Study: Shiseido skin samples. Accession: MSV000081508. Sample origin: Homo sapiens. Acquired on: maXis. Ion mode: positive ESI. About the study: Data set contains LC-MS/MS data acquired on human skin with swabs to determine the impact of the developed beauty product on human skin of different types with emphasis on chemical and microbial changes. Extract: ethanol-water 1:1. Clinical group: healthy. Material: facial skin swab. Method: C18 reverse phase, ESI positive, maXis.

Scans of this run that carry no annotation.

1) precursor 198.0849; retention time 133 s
101.026 6
116.931 6
154.059 17
161.063 7
165.070 8
170.961 6
176.070 43
180.988 6
193.039 6
198.085 100

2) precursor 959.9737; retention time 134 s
252.929 19
337.262 14
383.327 14
388.075 14
498.152 18
507.489 14
508.498 17
570.904 13
774.142 15
959.981 100

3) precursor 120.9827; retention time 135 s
84.961 100
102.970 77
112.030 24
120.983 48

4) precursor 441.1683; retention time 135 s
197.036 39
263.080 42
302.771 35
324.151 44
371.871 41
377.882 41
384.203 49
395.161 100
395.301 36
397.163 58

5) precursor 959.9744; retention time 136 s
185.075 68
207.069 67
449.169 51
489.939 73
498.147 100
546.081 56
566.944 67
682.672 51
789.364 59
958.007 53

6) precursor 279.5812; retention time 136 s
153.054 31
201.013 28
211.058 39
223.059 36
232.071 46
253.069 32
259.065 58
268.036 29
268.072 68
277.076 100

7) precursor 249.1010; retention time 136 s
102.090 17
118.996 18
143.035 18
167.075 15
191.103 15
214.918 15
218.055 23
233.082 30
234.048 14
249.102 100

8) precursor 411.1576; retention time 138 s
189.045 12
207.054 10
225.065 4
233.069 12
251.083 17
277.100 12
321.122 13
365.149 100
366.154 23

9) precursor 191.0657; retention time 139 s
89.060 34
125.987 39
138.031 72
149.942 30
156.963 38
162.007 35
167.045 51
167.998 43
176.986 36
191.067 100

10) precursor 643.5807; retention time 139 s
161.065 6
174.071 6
183.079 100
183.117 12
185.076 7
189.040 8
206.059 6
563.217 7
571.323 8
605.554 6

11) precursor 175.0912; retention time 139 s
101.944 100
125.006 84
128.019 75
130.055 96
133.929 94
138.966 47
149.036 27
156.962 71
163.961 65
173.069 58

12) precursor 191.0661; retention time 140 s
131.026 52
134.944 51
138.035 100
162.006 73
174.968 84

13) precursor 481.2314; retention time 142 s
189.046 12
273.121 11
314.859 11
350.856 13
365.057 13
374.836 15
396.345 12
410.840 14
463.179 16
481.226 100

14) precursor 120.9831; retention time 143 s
84.960 100
84.985 9
102.970 62
120.981 42

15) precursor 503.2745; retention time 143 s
133.088 31
171.072 25
195.125 28
215.094 49
259.116 100
260.122 27
303.144 79
347.166 39
471.238 37
472.242 28

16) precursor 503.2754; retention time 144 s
109.028 19
133.087 34
141.055 25
215.093 36
217.104 32
259.119 48
303.147 100
347.174 88
348.170 25
471.239 21

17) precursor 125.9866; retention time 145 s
88.960 100
98.997 98
107.975 88

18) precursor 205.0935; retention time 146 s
139.050 2
152.058 4
160.059 2
161.065 22
174.069 3
181.039 2
183.079 32
185.074 3
190.053 2
205.091 100

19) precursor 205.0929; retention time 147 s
139.055 3
152.060 2
161.065 17
181.038 1
183.078 31
189.041 2
205.091 100

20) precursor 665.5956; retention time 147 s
161.068 7
183.078 6
205.090 100
206.091 7
233.071 6
277.099 12
280.833 4
374.844 5
409.172 9

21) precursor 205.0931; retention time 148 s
137.012 2
139.049 2
145.018 1
161.066 19
162.063 2
163.027 2
174.070 1
181.060 1
183.079 28
205.091 100

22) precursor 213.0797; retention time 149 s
138.036 100
162.010 47
163.069 21
167.105 22
170.958 54
171.021 33
181.037 33
193.946 35
195.120 41
205.011 26

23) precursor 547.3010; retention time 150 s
153.057 35
195.120 20
215.086 18
239.154 19
241.109 34
259.120 54
303.144 66
347.172 100
391.203 16
515.271 22

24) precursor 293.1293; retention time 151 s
99.043 7
133.025 7
163.025 5
178.068 6
181.063 6
188.071 5
254.042 5
271.113 10
283.086 8
293.126 100

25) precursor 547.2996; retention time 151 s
109.027 32
133.085 52
153.053 46
303.142 76
304.145 28
347.171 100
391.199 55
392.193 24
515.271 32
516.274 30

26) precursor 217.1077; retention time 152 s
134.049 16
156.964 9
174.938 12
174.988 17
197.987 10
198.963 10
200.008 16
217.105 100

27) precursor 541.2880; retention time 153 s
335.309 4
404.497 4
439.891 4
498.492 8
498.988 4
502.584 4
503.788 5
507.492 12
519.009 5
541.281 100

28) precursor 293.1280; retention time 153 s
133.053 20
138.043 25
156.072 16
161.065 20
196.993 22
197.067 20
216.900 23
256.949 17
271.114 23
293.129 100

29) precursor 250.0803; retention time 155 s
139.021 15
176.033 12
178.055 12
184.055 17
193.067 15
219.019 17
229.059 12
231.216 13
237.024 21
250.082 100

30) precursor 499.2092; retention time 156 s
233.068 20
251.082 14
271.099 7
277.097 10
303.113 12
321.128 8
409.169 10
453.201 100
454.216 21
455.202 8

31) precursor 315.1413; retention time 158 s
103.025 16
127.079 21
149.058 20
161.062 15
187.093 15
212.078 21
222.896 21
290.904 16
297.030 16
315.137 100

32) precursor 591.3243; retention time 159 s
239.143 30
303.142 38
347.173 39
379.950 23
391.195 100
392.197 33
405.373 25
435.226 54
459.954 24
511.289 24

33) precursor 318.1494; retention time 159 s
106.040 53
158.050 60
195.032 67
256.083 60
260.913 62
270.914 100
281.163 50
283.028 51
300.919 54
310.905 57

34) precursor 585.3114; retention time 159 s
181.050 11
285.353 10
323.054 6
324.221 9
404.931 9
410.122 13
418.867 12
427.894 10
430.839 6
585.312 100

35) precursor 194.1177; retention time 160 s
89.058 10
109.952 12
118.045 16
133.086 27
174.977 24
175.994 12
176.983 100
177.995 10
182.069 15
194.120 81

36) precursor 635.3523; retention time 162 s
133.083 21
241.103 30
293.137 21
303.144 77
347.172 81
391.201 100
392.199 21
435.226 93
479.256 47
603.323 27

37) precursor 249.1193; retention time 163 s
145.014 2
161.064 3
171.930 2
183.074 4
189.041 4
205.090 5
221.081 2
227.108 14
233.071 7
249.117 100

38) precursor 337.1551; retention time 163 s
167.074 11
180.054 9
181.072 12
189.045 10
197.093 9
229.059 10
231.058 10
265.975 9
325.964 10
337.154 100

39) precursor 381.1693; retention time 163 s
97.065 9
121.039 19
139.050 12
197.020 7
303.094 9
322.827 9
341.052 6
365.163 7
378.995 7
381.167 100

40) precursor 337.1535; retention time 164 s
166.084 22
174.993 22
186.073 25
190.094 21
281.073 24
289.079 27
298.040 22
326.911 26
335.165 21
337.149 100

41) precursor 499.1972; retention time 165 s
145.048 10
173.126 10
233.904 10
295.080 12
302.878 9
426.985 11
447.727 12
461.879 9
496.235 9
499.197 100

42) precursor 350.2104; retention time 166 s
115.037 28
133.086 37
145.052 31
151.097 29
173.084 32
202.107 100
237.976 29
250.155 29
290.898 32
338.897 32

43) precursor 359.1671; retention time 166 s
106.979 16
160.057 20
196.064 13
207.055 15
241.044 14
259.119 15
277.097 13
341.236 13
352.170 16
359.162 100

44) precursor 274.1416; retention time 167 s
101.016 14
154.071 17
178.086 28
213.055 17
219.076 28
229.102 18
231.937 17
252.950 17
272.138 18
274.141 100

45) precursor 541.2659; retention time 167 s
145.049 1
313.964 2
330.381 1
348.798 1
374.825 2
436.736 2
498.501 2
507.500 4
539.270 2
541.263 100

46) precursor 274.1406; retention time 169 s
89.061 72
216.942 66
229.091 38
248.073 67
253.090 38
255.021 71
255.996 56
265.054 42
272.156 91
274.140 100

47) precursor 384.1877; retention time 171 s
155.068 3
177.111 3
305.149 3
309.861 3
326.090 4
340.873 3
362.120 3
381.677 12
382.194 5
384.186 100

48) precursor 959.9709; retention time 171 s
267.128 15
393.950 22
443.117 15
517.237 16
599.956 15
677.975 17
827.081 18
865.182 22
958.006 19
959.968 100

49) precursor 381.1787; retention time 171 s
197.083 14
217.104 16
251.136 9
260.107 10
261.131 11
352.394 11
362.115 11
363.158 12
365.161 11
381.178 100

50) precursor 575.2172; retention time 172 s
250.118 5
273.017 6
393.879 5
398.857 5
433.864 5
539.867 6
572.206 7
572.326 17
573.323 12
575.211 100

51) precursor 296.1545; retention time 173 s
111.042 5
133.090 6
149.041 4
181.050 7
189.112 5
194.914 5
224.077 5
251.122 5
294.150 9
296.153 100

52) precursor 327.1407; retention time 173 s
169.047 7
215.115 7
225.065 12
231.057 6
233.072 19
234.076 9
251.077 20
277.106 7
304.136 100
305.139 15

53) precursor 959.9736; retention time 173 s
405.871 20
451.504 16
476.125 14
489.471 16
500.176 13
533.073 16
540.102 18
593.232 15
674.087 20
959.965 100

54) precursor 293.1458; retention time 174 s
197.089 6
205.092 8
209.017 5
233.068 9
240.108 5
249.034 5
249.118 10
271.136 12
277.105 5
293.143 100

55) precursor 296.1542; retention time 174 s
81.071 14
123.117 25
203.107 13
216.122 16
224.159 17
273.063 12
277.141 14
283.179 13
287.064 13
296.151 100

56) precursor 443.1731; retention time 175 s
149.014 77
150.052 78
245.935 70
249.111 65
285.196 76
296.201 80
348.866 100
379.396 98
421.065 70
441.294 91

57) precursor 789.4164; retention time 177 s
181.088 72
315.161 68
415.883 94
427.835 97
436.244 99
517.026 89
586.730 58
643.081 60
662.733 77
709.585 100

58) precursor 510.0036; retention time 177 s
185.956 19
204.084 20
319.948 19
368.770 20
447.878 19
451.482 19
456.437 22
498.490 53
507.496 100
508.021 21

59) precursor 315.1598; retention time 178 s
133.086 5
189.042 6
196.082 8
207.057 5
218.108 5
233.068 6
251.079 5
277.100 4
293.143 11
315.157 100

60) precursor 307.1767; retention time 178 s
89.072 44
114.065 54
115.116 63
166.098 100
178.119 42
224.897 52
251.092 47
265.090 48
267.090 68
305.159 49

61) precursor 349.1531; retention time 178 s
174.888 15
233.091 16
277.110 23
285.181 13
309.913 13
326.150 100
326.661 19
329.886 14
347.182 18
347.304 13

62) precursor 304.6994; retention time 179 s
89.059 100
116.982 34
133.017 35
133.082 66
215.063 57
242.903 38
251.913 42
286.128 36
291.101 51
292.106 96

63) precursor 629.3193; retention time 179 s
246.065 25
337.887 21
340.958 22
403.781 21
437.147 21
567.800 32
569.321 23
608.241 20
627.325 63
629.317 100

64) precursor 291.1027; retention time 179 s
97.028 19
137.058 21
147.080 22
158.997 22
252.071 21
265.071 18
280.911 20
282.090 31
289.146 20
291.106 100

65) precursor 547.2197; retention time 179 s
232.095 6
325.941 8
409.913 7
410.864 7
419.143 6
544.211 13
544.321 6
544.703 9
545.204 6
547.215 100

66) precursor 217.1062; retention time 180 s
157.045 13
157.117 8
189.088 3
191.061 7
192.985 4
207.036 6
217.103 100

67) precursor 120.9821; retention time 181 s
84.959 56
84.990 19
86.069 8
102.971 100
120.986 32

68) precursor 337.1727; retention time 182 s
89.058 12
133.085 20
188.100 12
210.108 8
232.129 9
233.072 12
254.139 13
315.157 9
329.190 19
337.169 100

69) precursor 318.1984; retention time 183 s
89.061 72
133.086 100
177.111 52
192.059 32
198.055 30
239.151 37
253.926 27
288.095 44
297.102 64
306.094 28

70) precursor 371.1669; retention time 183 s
129.055 21
240.123 18
324.048 18
337.193 21
338.895 17
348.158 100
348.664 69
354.877 19
354.916 21
369.297 20

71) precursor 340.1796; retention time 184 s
128.107 57
177.120 91
210.110 43
275.875 65
287.881 60
298.900 50
307.097 78
321.923 68
329.915 100
338.144 55

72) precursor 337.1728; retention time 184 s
117.092 34
173.066 14
258.903 27
262.880 39
273.842 44
293.086 14
307.891 100
319.034 28
334.108 32
335.104 60

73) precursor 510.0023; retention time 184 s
386.476 66
395.891 33
431.370 33
438.850 36
453.947 37
492.577 42
498.492 74
499.502 60
507.510 100
508.010 65

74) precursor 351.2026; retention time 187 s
89.060 100
133.087 58
144.080 24
176.100 22
177.116 31
188.104 50
218.871 22
276.900 27
331.903 22
341.213 24

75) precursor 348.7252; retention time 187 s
107.074 31
133.087 44
166.038 33
170.151 81
177.112 100
210.126 52
283.186 34
297.897 42
347.187 48
347.211 49

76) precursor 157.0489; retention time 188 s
115.969 12
123.083 10
157.048 100

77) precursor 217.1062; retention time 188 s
157.058 10
160.990 8
169.106 11
174.971 9
181.000 8
198.115 7
215.095 10
217.106 100

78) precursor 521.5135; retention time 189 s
131.003 20
258.154 18
357.865 25
451.488 21
474.366 20
498.488 49
498.518 45
507.499 100
507.538 18
519.028 19

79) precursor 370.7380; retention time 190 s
89.061 80
133.086 100
177.113 91
199.122 18
221.137 24
243.147 12
302.887 12
309.187 12
362.221 36
363.224 22

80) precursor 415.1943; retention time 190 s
189.045 31
207.057 17
233.073 11
277.096 10
348.164 15
381.192 16
381.704 52
384.197 12
392.184 100
392.693 40

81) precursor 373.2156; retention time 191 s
133.086 100
188.102 67
196.126 30
210.094 49
236.865 44
275.136 31
283.190 43
301.101 39
339.894 37
362.997 40

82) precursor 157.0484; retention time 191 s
102.971 11
133.984 15
139.113 15
157.046 100

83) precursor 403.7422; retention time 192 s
89.060 58
133.087 100
166.090 33
177.112 47
188.103 24
210.116 25
232.130 25
381.195 26
395.228 75
395.731 31

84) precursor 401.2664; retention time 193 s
89.060 100
133.086 90
177.111 40
233.066 45
240.111 55
283.180 44
381.194 65
384.236 42
384.739 44
395.225 71

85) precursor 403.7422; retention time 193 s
89.061 100
133.086 70
178.115 34
189.045 33
221.136 38
232.130 42
381.210 34
381.702 33
395.229 84
395.730 97

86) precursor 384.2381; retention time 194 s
89.060 54
90.061 9
133.086 100
134.090 10
155.109 9
175.130 11
177.112 65
221.141 13
288.906 10
384.243 12

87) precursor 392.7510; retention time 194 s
89.060 100
131.068 18
133.085 69
175.093 19
177.112 57
221.146 16
283.177 19
371.224 23
384.238 15
384.732 20

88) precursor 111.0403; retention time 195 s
78.000 54
88.023 100
99.017 48

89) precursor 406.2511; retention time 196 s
89.059 47
102.067 10
133.087 100
177.111 62
178.115 15
199.126 12
219.124 7
221.140 18
309.191 6
327.204 9

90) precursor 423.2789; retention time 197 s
89.062 30
133.087 100
177.115 82
210.115 23
221.141 32
254.142 21
287.840 24
329.334 25
403.212 62
417.231 23

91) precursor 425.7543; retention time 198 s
89.060 41
102.068 7
131.070 7
133.086 100
155.101 16
175.097 6
177.113 55
199.126 10
221.139 14
283.176 7

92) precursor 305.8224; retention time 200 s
89.059 91
165.103 80
173.005 93
189.049 81
195.905 76
207.056 79
251.080 100
263.108 69
277.094 85
304.119 71

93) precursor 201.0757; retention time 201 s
152.931 8
153.958 9
164.963 12
184.971 9
201.072 100

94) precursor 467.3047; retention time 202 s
89.059 59
133.086 83
144.078 18
177.113 43
188.105 20
221.138 18
276.155 13
458.785 17
461.265 100
461.764 12

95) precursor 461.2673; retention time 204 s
89.059 80
133.089 100
134.089 51
177.115 79
315.982 51
382.818 61
410.841 50
415.861 60
417.737 74
431.099 51

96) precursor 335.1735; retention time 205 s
89.064 7
143.051 4
233.069 4
277.096 5
284.138 4
333.063 100
335.173 50

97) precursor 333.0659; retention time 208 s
101.079 6
167.069 7
235.076 7
253.016 6
274.890 9
275.131 9
290.898 12
300.908 9
331.212 20
333.068 100

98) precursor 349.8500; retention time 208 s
89.058 25
133.087 31
142.091 20
177.110 27
183.088 14
207.060 16
219.128 18
283.177 29
340.028 13
349.847 100

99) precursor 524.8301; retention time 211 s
89.061 85
107.070 19
131.071 23
133.087 99
177.114 100
221.141 30
283.177 30
327.211 20
435.234 22
484.278 16

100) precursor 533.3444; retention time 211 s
89.060 53
133.087 83
166.091 34
177.115 87
233.069 26
265.165 23
283.180 32
508.023 31
524.827 38
527.311 100

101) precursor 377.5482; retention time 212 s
89.064 67
133.086 100
177.109 40
189.043 53
207.056 30
240.117 34
262.129 34
277.098 57
283.175 31
321.121 32

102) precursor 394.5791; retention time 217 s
89.060 24
90.062 26
133.087 100
144.076 19
177.112 43
178.120 16
210.123 18
221.137 27
283.178 32
327.200 17

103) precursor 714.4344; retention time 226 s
89.060 37
133.087 100
177.114 82
219.121 16
221.137 29
243.156 19
283.182 20
327.205 21
529.327 14
711.920 15

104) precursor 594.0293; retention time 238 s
89.060 91
113.068 23
117.095 50
133.087 100
155.104 29
177.111 55
199.124 36
265.166 31
283.172 43
327.204 27

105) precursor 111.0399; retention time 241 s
79.017 60
88.022 71
109.038 100

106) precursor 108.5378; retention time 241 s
97.514 15
98.512 100

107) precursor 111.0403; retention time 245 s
88.025 97
92.948 28
92.981 97
96.007 100
100.062 14

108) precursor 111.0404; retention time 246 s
88.026 35
90.527 38
98.512 48
99.532 100
108.536 38

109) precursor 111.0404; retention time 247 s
82.020 51
87.007 100
88.023 58
99.999 40

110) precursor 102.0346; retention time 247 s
79.018 82
84.958 67
88.023 100
97.028 83
99.898 7

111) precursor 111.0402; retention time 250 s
74.976 37
87.007 62
88.024 100
90.012 47
91.026 59
95.940 44
97.032 94
99.015 69
111.041 48

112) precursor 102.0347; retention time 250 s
81.518 24
88.024 99
89.841 6
90.527 28
97.028 33
99.531 100

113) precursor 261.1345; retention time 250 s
117.961 12
178.924 11
205.904 16
225.041 5
231.929 6
234.962 9
238.003 10
242.952 13
243.915 9
261.132 100

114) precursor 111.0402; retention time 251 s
79.017 50
86.016 33
87.000 9
91.025 58
91.890 15
96.010 55
97.029 100

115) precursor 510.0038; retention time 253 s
89.060 83
117.090 24
133.086 100
177.111 92
221.140 43
239.153 22
447.247 20
451.494 22
498.490 27
507.498 87

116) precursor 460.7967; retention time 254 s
87.047 42
103.076 99
147.103 100
152.059 42
175.100 46
221.139 47
380.700 50
431.132 45
441.120 54
460.794 65

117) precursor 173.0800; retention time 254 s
113.023 6
113.093 14
156.972 9
173.078 100

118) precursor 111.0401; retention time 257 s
88.023 100
91.024 99
96.009 67
108.021 74
109.151 21
